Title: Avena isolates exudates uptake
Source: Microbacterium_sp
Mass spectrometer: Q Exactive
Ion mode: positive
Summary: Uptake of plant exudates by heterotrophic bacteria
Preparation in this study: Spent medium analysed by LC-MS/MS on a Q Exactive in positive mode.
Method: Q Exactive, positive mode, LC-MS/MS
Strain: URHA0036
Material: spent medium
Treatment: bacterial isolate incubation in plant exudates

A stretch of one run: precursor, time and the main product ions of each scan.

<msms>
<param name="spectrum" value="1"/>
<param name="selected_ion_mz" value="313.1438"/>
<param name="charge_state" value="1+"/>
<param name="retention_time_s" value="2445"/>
<peak_mz>91.0551 149.0240 205.0873</peak_mz>
<RelativeIntensity>10000 4709 334</RelativeIntensity>
</msms>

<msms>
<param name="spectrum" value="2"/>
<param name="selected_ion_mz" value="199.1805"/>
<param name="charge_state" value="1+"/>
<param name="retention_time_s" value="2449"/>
<peak_mz>69.0709 74.0974 100.0765 111.1175 199.1813</peak_mz>
<RelativeIntensity>1816 10000 2542 2019 5801</RelativeIntensity>
</msms>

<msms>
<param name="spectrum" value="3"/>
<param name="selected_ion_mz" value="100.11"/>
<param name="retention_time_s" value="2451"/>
<peak_mz>55.0553 59.0615 60.0454 69.0343 83.0864 100.1127</peak_mz>
<RelativeIntensity>2607 10000 445 307 4827 1717</RelativeIntensity>
</msms>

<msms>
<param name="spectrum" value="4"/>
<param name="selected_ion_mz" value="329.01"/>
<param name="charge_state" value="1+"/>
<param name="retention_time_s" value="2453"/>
<peak_mz>98.9850 174.9929 176.9900 250.9993 252.9970</peak_mz>
<RelativeIntensity>10000 2700 1062 307 1216</RelativeIntensity>
</msms>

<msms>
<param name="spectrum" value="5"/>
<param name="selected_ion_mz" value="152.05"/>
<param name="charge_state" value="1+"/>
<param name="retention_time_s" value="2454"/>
<peak_mz>58.0662 59.0740 134.0606 137.8753 152.0478</peak_mz>
<RelativeIntensity>1414 2065 144 108 10000</RelativeIntensity>
</msms>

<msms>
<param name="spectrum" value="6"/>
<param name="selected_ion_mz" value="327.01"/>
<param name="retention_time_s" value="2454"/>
<peak_mz>98.9849 174.9929 251.0010</peak_mz>
<RelativeIntensity>10000 5806 2389</RelativeIntensity>
</msms>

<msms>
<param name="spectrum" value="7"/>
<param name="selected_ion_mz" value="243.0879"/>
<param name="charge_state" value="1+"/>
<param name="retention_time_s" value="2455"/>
<peak_mz>128.9536 130.9389 178.0645 187.0019 216.0740 243.0885</peak_mz>
<RelativeIntensity>492 1295 214 1274 267 10000</RelativeIntensity>
</msms>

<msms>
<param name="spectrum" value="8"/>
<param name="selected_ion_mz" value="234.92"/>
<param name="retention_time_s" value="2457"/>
<peak_mz>128.9540 144.9935</peak_mz>
<RelativeIntensity>10000 1167</RelativeIntensity>
</msms>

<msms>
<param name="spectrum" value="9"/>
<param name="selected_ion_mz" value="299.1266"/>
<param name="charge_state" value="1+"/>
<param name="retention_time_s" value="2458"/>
<peak_mz>130.9389 130.9842 153.0132 187.0018 243.0639 261.1135</peak_mz>
<RelativeIntensity>3389 350 550 10000 1890 518</RelativeIntensity>
</msms>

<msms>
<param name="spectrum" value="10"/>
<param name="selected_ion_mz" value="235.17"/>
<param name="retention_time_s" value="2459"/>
<peak_mz>128.9539 144.9934 179.1066 235.1698</peak_mz>
<RelativeIntensity>8604 298 370 10000</RelativeIntensity>
</msms>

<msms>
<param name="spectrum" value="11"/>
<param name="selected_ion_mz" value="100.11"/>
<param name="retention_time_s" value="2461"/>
<peak_mz>55.0554 59.0615 83.0866 100.1127</peak_mz>
<RelativeIntensity>1626 10000 3427 1074</RelativeIntensity>
</msms>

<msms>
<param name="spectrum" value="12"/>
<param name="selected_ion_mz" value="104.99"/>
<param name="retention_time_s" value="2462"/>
<peak_mz>53.0396 58.0662 60.0819 70.0661</peak_mz>
<RelativeIntensity>3358 7803 10000 2623</RelativeIntensity>
</msms>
